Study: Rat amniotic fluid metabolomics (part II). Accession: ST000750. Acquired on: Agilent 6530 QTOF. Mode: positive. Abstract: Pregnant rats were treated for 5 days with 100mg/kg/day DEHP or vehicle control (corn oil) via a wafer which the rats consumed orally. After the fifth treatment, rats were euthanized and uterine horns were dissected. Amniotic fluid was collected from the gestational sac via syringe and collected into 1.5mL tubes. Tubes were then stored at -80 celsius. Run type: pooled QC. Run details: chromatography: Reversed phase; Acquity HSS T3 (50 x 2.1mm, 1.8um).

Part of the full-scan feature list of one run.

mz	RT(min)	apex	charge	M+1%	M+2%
398.363	21.45	1.3e4	1	38	-
277.216	21.46	1.1e4	1	23	-
303.232	21.46	9.1e3	-	-	-
187.605	21.46	8.7e3	2	25	-
323.246	21.46	4.1e3	-	-	-
583.756	21.46	5.7e3	-	-	-
357.259	21.47	1.2e4	-	-	-
367.230	21.47	5.7e3	-	-	-
207.173	21.47	4.0e3	-	-	-
293.209	21.48	3.0e4	1	20	-
645.293	21.48	2.1e4	1	38	-
313.236	21.48	1.6e4	-	-	-
613.269	21.48	1.1e4	1	48	-
631.279	21.48	5.4e3	-	-	-
582.247	21.48	4.3e3	-	-	-
605.237	21.48	4.1e3	-	-	-
253.213	21.48	4.0e3	-	-	-
667.276	21.49	5.1e3	1	46	-
581.241	21.49	5.1e3	-	-	-
659.272	21.49	4.5e3	1	43	-
159.093	21.50	4.7e3	-	-	-
637.442	21.51	2.8e4	1	42	12
376.217	21.51	1.9e4	-	-	-
927.660	21.51	1.8e4	1	62	23
381.198	21.51	1.5e4	1	22	-
349.211	21.51	1.1e4	1	25	-
301.210	21.51	7.3e3	1	25	-
377.208	21.51	6.9e3	-	-	-
649.399	21.51	6.6e3	-	-	-
653.407	21.51	6.0e3	-	-	-
261.221	21.51	5.9e3	1	24	-
332.147	21.51	5.9e3	-	-	-
448.340	21.51	5.0e3	-	-	-
124.054	21.51	4.7e3	-	-	-
965.606	21.51	4.3e3	1	68	-
647.398	21.51	4.2e3	1	37	-
635.418	21.51	4.0e3	-	-	-
364.172	21.51	3.9e3	-	-	-
179.606	21.51	1.3e4	2	26	-
353.166	21.51	1.1e4	1	25	45
144.568	21.51	1.1e4	-	-	-
429.263	21.51	4.8e3	-	-	-
401.198	21.52	7.6e3	-	-	-
417.264	21.52	3.9e3	1	37	-
344.228	21.53	6.1e3	-	-	-
531.224	21.53	5.3e3	1	38	-
551.192	21.54	8.8e3	-	-	-
463.249	21.54	4.1e3	-	-	-
401.749	21.55	1.4e4	1	15	-
401.287	21.55	1.4e4	-	-	-
518.324	21.55	9.2e3	1	45	-
402.261	21.55	7.3e3	-	-	-
278.640	21.55	6.1e3	-	-	-
392.743	21.55	4.3e3	-	-	-
540.309	21.56	7.0e3	1	37	-
368.351	21.56	4.0e3	-	-	-
315.159	21.56	2.3e4	1	20	-
487.274	21.56	2.3e4	-	-	-
471.274	21.56	1.7e4	1	38	11
552.259	21.56	1.1e4	1	39	-
487.783	21.56	9.3e3	-	-	-
295.608	21.56	8.7e3	2	28	-
104.107	21.56	8.3e3	-	-	-
488.271	21.56	5.2e3	-	-	-
548.251	21.56	4.9e3	-	-	-
477.771	21.56	4.6e3	-	-	-
506.265	21.56	4.2e3	-	-	-
255.628	21.56	4.2e3	-	-	-
327.236	21.56	4.0e3	-	-	-
283.133	21.57	6.8e3	2	31	-
262.619	21.57	5.8e3	-	-	-
361.236	21.58	1.8e4	1	25	-
416.315	21.58	4.4e3	-	-	-
558.276	21.58	4.1e3	-	-	-
290.638	21.60	1.1e4	2	36	-
542.324	21.61	1.8e4	1	33	8
564.306	21.61	1.3e4	1	36	-
311.197	21.61	5.2e3	-	-	-
255.231	21.61	4.3e3	-	-	-
351.185	21.62	2.6e4	-	-	-
295.225	21.62	2.1e4	1	18	14
477.256	21.62	1.3e4	-	-	-
277.215	21.62	1.2e4	1	19	-
351.244	21.62	1.1e4	-	-	-
445.308	21.62	1.1e4	1	31	-
431.249	21.62	8.6e3	1	28	-
337.239	21.62	7.9e3	-	-	-
323.254	21.62	6.9e3	-	-	-
313.236	21.62	5.0e3	-	-	-
671.417	21.63	4.4e3	1	40	-
345.232	21.64	1.2e4	-	-	-
293.210	21.64	7.7e3	-	-	-
267.212	21.64	7.1e3	-	-	-
377.165	21.64	6.1e3	-	-	-
500.280	21.64	5.5e3	-	-	-
281.216	21.65	5.6e3	-	-	-
443.277	21.65	4.8e3	1	31	-
516.306	21.66	2.5e4	1	29	-
266.640	21.66	2.3e4	2	31	-
405.261	21.66	1.7e4	1	26	-
263.133	21.66	1.0e4	-	-	-
158.012	21.66	6.1e3	-	-	-
375.251	21.66	5.3e3	1	36	-
551.197	21.67	1.3e4	-	-	-
315.194	21.67	9.3e3	1	24	-
183.098	21.67	4.0e3	-	-	-
345.236	21.69	1.2e4	-	-	-
429.297	21.70	6.8e3	-	-	-
487.303	21.70	4.2e3	1	34	-
183.601	21.71	2.4e4	2	24	-
256.086	21.71	2.2e4	-	-	-
215.059	21.71	2.1e4	-	-	-
287.221	21.71	2.0e4	1	17	-
69.070	21.71	1.7e4	-	-	-
332.279	21.71	1.1e4	-	-	-
204.114	21.71	9.5e3	2	23	-
318.264	21.71	8.7e3	-	-	-
533.366	21.71	8.2e3	-	-	-
314.202	21.71	7.4e3	2	31	-
168.031	21.71	6.4e3	-	-	-
511.329	21.71	4.7e3	1	53	-
645.400	21.71	4.6e3	1	43	-
320.231	21.71	8.3e3	-	-	-
389.154	21.71	8.3e3	-	-	-
484.321	21.71	7.8e3	1	36	-
297.242	21.71	6.8e3	-	-	-
326.193	21.71	4.3e3	-	-	-
183.096	21.71	4.2e3	-	-	-
431.251	21.72	1.7e4	1	32	-
369.384	21.72	1.7e4	1	24	-
449.289	21.72	1.6e4	1	28	-
236.641	21.72	1.4e4	-	-	-
227.635	21.72	6.9e3	-	-	-
490.261	21.72	5.0e3	-	-	-
421.747	21.72	4.9e3	2	63	-
412.274	21.72	4.3e3	-	-	-
474.785	21.73	4.4e3	2	96	-
410.322	21.73	3.9e3	-	-	-
279.146	21.74	1.2e4	-	-	-
577.392	21.74	5.5e3	-	-	-
191.606	21.75	1.2e4	-	-	-
438.756	21.75	8.5e3	1	39	-
477.316	21.76	2.0e4	1	31	14
450.756	21.76	1.5e4	2	59	-
383.198	21.76	1.3e4	1	26	-
679.424	21.76	8.5e3	1	50	-
247.147	21.76	6.7e3	2	36	-
685.441	21.76	6.3e3	-	-	-
559.370	21.76	5.5e3	-	-	-
517.304	21.76	4.8e3	2	37	-
703.425	21.76	3.9e3	1	44	-
380.256	21.76	2.9e4	1	25	6
239.132	21.76	2.7e4	1	13	-
339.159	21.76	2.6e4	1	18	-
285.138	21.76	1.2e4	-	-	-
365.211	21.76	1.1e4	1	39	-
455.326	21.76	1.0e4	1	35	-
476.279	21.76	8.4e3	-	-	-
327.153	21.76	7.8e3	-	-	-
298.135	21.76	6.3e3	-	-	-
140.583	21.76	6.3e3	-	-	-
520.331	21.76	5.1e3	-	-	-
549.300	21.76	5.1e3	2	58	-
394.327	21.76	5.0e3	-	-	-
161.100	21.76	4.1e3	-	-	-
326.168	21.76	4.1e3	-	-	-
391.254	21.76	4.0e3	-	-	-
299.626	21.76	3.9e3	-	-	-
493.311	21.77	1.6e4	-	-	-
385.379	21.77	1.4e4	1	26	-
515.771	21.77	5.5e3	1	28	-
291.642	21.77	4.3e3	-	-	-
689.394	21.77	4.0e3	1	50	-
473.253	21.78	2.3e4	1	30	-
257.226	21.78	1.1e4	1	18	-
265.625	21.78	9.8e3	2	37	-
535.223	21.78	8.0e3	-	-	-
307.232	21.78	5.4e3	-	-	-
503.334	21.78	4.8e3	-	-	-
500.279	21.79	1.4e4	-	-	-
512.336	21.79	1.0e4	1	42	-
459.239	21.79	1.0e4	1	30	-
534.319	21.79	8.7e3	-	-	-
275.645	21.79	7.4e3	-	-	-
269.616	21.79	5.9e3	-	-	-
501.293	21.79	4.9e3	-	-	-
385.234	21.79	4.5e3	-	-	-
230.119	21.79	4.0e3	-	-	-
286.235	21.80	5.6e3	-	-	-
482.324	21.81	1.9e4	1	27	-
337.228	21.81	1.5e4	-	-	-
504.308	21.81	1.4e4	-	-	-
537.337	21.81	1.4e4	1	34	-
260.640	21.81	9.8e3	-	-	-
505.333	21.81	6.9e3	-	-	-
299.257	21.81	5.5e3	-	-	-
281.245	21.81	1.1e4	1	26	-
171.094	21.81	7.1e3	2	24	-
373.235	21.81	5.1e3	-	-	-
426.756	21.82	1.8e4	2	60	-
